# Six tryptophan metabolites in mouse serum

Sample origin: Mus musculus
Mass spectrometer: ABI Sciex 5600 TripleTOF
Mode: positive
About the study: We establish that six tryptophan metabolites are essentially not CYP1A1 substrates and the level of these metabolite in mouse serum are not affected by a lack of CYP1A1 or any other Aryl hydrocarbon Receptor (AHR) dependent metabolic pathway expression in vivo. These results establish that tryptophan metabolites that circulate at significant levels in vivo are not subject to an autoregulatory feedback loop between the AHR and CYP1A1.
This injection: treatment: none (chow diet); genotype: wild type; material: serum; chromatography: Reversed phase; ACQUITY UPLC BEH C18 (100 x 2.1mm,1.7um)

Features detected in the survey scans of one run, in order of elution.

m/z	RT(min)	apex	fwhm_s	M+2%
343.2838	13.73	2.7e4	26	-
806.5624	13.73	7.2e3	23	-
678.4633	13.73	5.4e3	8	-
855.5566	13.73	4.5e3	10	-
878.5603	13.73	4.0e3	10	-
812.5290	13.73	3.1e3	13	-
790.5595	13.73	3.0e3	13	62
556.3423	13.73	2.8e3	10	-
620.4084	13.73	2.4e3	13	-
680.4596	13.73	2.2e3	36	-
542.3182	13.77	1.1e5	10	-
560.7967	13.77	3.8e3	16	-
559.2935	13.77	3.1e3	16	-
572.2922	13.77	2.9e3	16	-
811.5298	13.77	2.7e3	16	-
568.3363	13.81	2.2e6	8	-
569.3394	13.81	1.4e6	8	-
526.2899	13.81	3.4e5	16	6
590.3185	13.81	1.1e5	10	5
548.2716	13.81	1.2e4	10	-
639.3468	13.81	8.6e3	10	-
502.2896	13.86	1.3e5	13	10
482.3210	13.86	1.3e5	8	-
566.3180	13.86	3.7e4	13	-
524.2705	13.86	7.4e3	21	-
640.4116	13.86	4.2e3	23	-
501.3325	13.86	3.9e3	10	-
300.6311	13.86	3.6e3	13	-
704.4114	13.86	2.5e3	28	-
648.4363	13.86	2.4e3	13	-
544.3365	13.90	9.4e5	8	5
478.2899	13.90	4.4e4	10	4
589.4338	13.90	6.6e3	16	-
820.4629	13.90	4.9e3	16	-
520.3354	13.94	2.9e6	8	10
542.3176	13.94	8.4e4	10	-
548.2968	13.94	1.9e4	18	-
809.4606	13.94	9.0e3	21	-
588.3688	13.94	7.9e3	21	-
289.6301	13.94	3.5e3	18	-
626.9176	13.99	6.4e3	21	-
604.9016	13.99	5.7e3	8	-
585.4000	13.99	3.9e3	10	-
957.6239	13.99	3.6e3	13	-
618.9066	13.99	3.1e3	8	-
399.7625	13.99	3.1e3	21	-
693.4567	13.99	2.5e3	13	-
934.5243	13.99	2.3e3	13	-
343.2844	14.03	5.1e4	21	-
585.3685	14.03	4.7e3	8	-
758.5547	14.03	4.5e3	44	-
352.2898	14.03	3.6e3	26	-
380.2499	14.03	3.6e3	8	-
913.5975	14.03	3.4e3	10	-
721.9729	14.03	2.6e3	18	-
570.3520	14.07	2.2e5	8	-
508.3371	14.07	9.0e4	10	-
530.3165	14.07	1.3e4	10	-
560.8782	14.07	2.5e3	13	-
552.8674	14.07	2.3e3	13	-
496.3363	14.12	1.2e6	8	7
518.3191	14.12	1.2e5	8	-
825.5466	14.16	4.5e3	13	-
808.4984	14.16	3.2e3	21	-
677.9514	14.16	2.8e3	10	-
401.2639	14.16	2.6e3	52	-
792.5432	14.16	2.3e3	21	-
703.5704	14.20	5.0e5	18	8
780.5492	14.20	1.2e5	13	12
725.5512	14.20	4.7e4	10	14
756.5481	14.20	2.5e4	21	-
806.5631	14.20	1.6e4	13	-
395.2186	14.20	1.4e4	18	-
803.5330	14.20	1.2e4	10	26
778.5294	14.20	7.5e3	8	-
831.5629	14.20	6.8e3	8	-
829.5547	14.20	5.9e3	18	-
397.2141	14.20	5.4e3	18	-
676.4153	14.20	5.1e3	18	-
782.3404	14.20	5.0e3	18	-
393.2185	14.20	4.4e3	13	-
754.5319	14.20	4.1e3	21	-
631.4341	14.20	3.8e3	10	-
711.2662	14.20	3.6e3	65	-
773.5085	14.20	3.6e3	8	-
730.5310	14.20	3.6e3	8	-
354.1924	14.20	3.3e3	13	-
257.2472	14.20	3.3e3	16	-
655.9367	14.20	3.3e3	10	-
647.4210	14.20	2.6e3	13	-
795.5251	14.20	2.3e3	13	-
546.3516	14.25	1.6e6	10	6
568.3337	14.25	1.8e5	13	-
504.3051	14.25	2.0e4	13	-
701.3236	14.25	2.3e3	39	-
874.5803	14.29	2.4e3	23	-
534.3488	14.29	2.4e3	21	-
612.4104	14.29	2.3e3	21	-
496.3366	14.33	3.3e6	8	10
991.6662	14.33	2.7e6	8	39
454.2898	14.33	4.0e4	10	-
562.8309	14.33	9.3e3	16	-
478.3267	14.33	7.7e3	21	-
502.8039	14.38	1.3e4	16	-
563.8988	14.38	5.2e3	10	-
599.4333	14.38	4.6e3	13	-
687.4383	14.42	5.6e3	10	-
804.5371	14.42	5.2e3	16	-
627.9147	14.42	4.9e3	26	-
276.6319	14.42	4.4e3	13	-
609.4637	14.42	4.2e3	21	-
570.3594	14.42	3.7e3	21	-
500.3018	14.42	2.8e3	10	-
343.2839	14.46	5.0e4	13	-
725.5522	14.46	2.3e4	10	-
608.4586	14.46	5.5e3	13	-
400.7624	14.46	4.7e3	16	-
706.9705	14.46	3.9e3	16	-
676.5435	14.46	3.8e3	13	-
684.9551	14.46	3.8e3	16	-
788.6496	14.46	3.5e3	16	-
399.7629	14.46	3.4e3	8	-
754.5314	14.46	3.3e3	8	-
352.7902	14.46	3.3e3	21	-
567.8857	14.46	3.1e3	8	-
401.7610	14.46	3.0e3	34	-
566.4116	14.46	2.9e3	18	-
559.3682	14.46	2.9e3	8	-
883.5947	14.46	2.8e3	10	-
790.5598	14.46	2.8e3	16	-
371.2628	14.46	2.6e3	28	-
546.3517	14.51	6.8e4	16	-
568.3336	14.51	9.8e3	10	-
662.9450	14.51	2.7e3	10	-
731.5333	14.51	2.6e3	23	-
380.2492	14.51	2.5e3	31	-
510.3492	14.51	2.4e3	16	-
654.4274	14.51	2.2e3	26	-
641.9266	14.55	2.5e3	21	-
522.3524	14.59	2.1e6	10	8
544.3349	14.59	1.2e5	10	-
480.3060	14.59	4.6e4	10	-
550.3138	14.59	2.5e4	16	-
289.6406	14.59	1.1e4	13	-
290.6390	14.59	5.2e3	8	-
541.3643	14.59	4.6e3	10	-
805.0097	14.59	3.4e3	10	-
590.5150	14.63	1.1e4	10	-
288.6404	14.63	8.0e3	13	-
528.9844	14.63	6.9e3	8	-
780.0203	14.63	2.3e3	13	-
572.3681	14.68	2.5e4	10	-
504.3420	14.68	1.2e4	13	-
548.3652	14.68	1.0e4	13	-
480.3419	14.68	9.9e3	10	-
640.9268	14.68	5.8e3	16	-
333.2777	14.68	5.5e3	13	-
329.2698	14.68	3.9e3	21	-
679.4125	14.68	3.2e3	13	-
784.5503	14.68	2.7e3	23	-
847.5487	14.68	2.2e3	28	-
482.3576	14.72	8.9e4	8	-
675.5386	14.72	7.9e3	36	-
621.3963	14.72	3.9e3	16	-
665.4233	14.72	2.8e3	18	-
738.4672	14.72	2.3e3	13	-
725.5513	14.76	1.3e4	36	-
643.4101	14.76	2.4e3	13	-
618.9194	14.76	2.2e3	13	-
716.4522	14.81	3.1e3	13	-
423.2489	14.89	3.6e3	21	45
694.4461	14.89	3.0e3	16	-
548.3680	14.94	1.4e5	8	-
723.4240	14.94	2.8e4	8	-
570.3488	14.94	1.8e4	8	-
464.3104	14.94	1.0e4	10	-
719.4699	14.94	3.5e3	16	-
599.3835	14.94	2.6e3	21	-
510.3528	14.98	5.5e5	8	4
532.3340	14.98	5.4e4	8	-
508.3733	14.98	5.2e4	10	-
468.3060	14.98	7.3e3	13	-
594.3732	14.98	5.7e3	10	27
590.3782	15.02	4.2e4	10	-
846.5419	15.02	2.8e3	26	-
247.2405	15.07	6.3e3	13	-
863.4045	15.07	4.3e3	26	-
706.5850	15.07	3.4e3	18	-
864.4591	15.07	2.8e3	23	-
798.5581	15.07	2.3e3	39	-
669.9526	15.07	2.3e3	23	-
650.4203	15.07	2.3e3	39	-
780.5492	15.11	6.1e5	28	-
802.5310	15.11	1.7e5	16	-
283.2621	15.11	1.1e5	18	-
265.2515	15.11	6.0e4	13	3
830.5623	15.11	1.6e4	39	25
380.2078	15.11	1.5e4	18	54
756.5486	15.11	1.4e4	23	-
778.5307	15.11	7.8e3	18	-
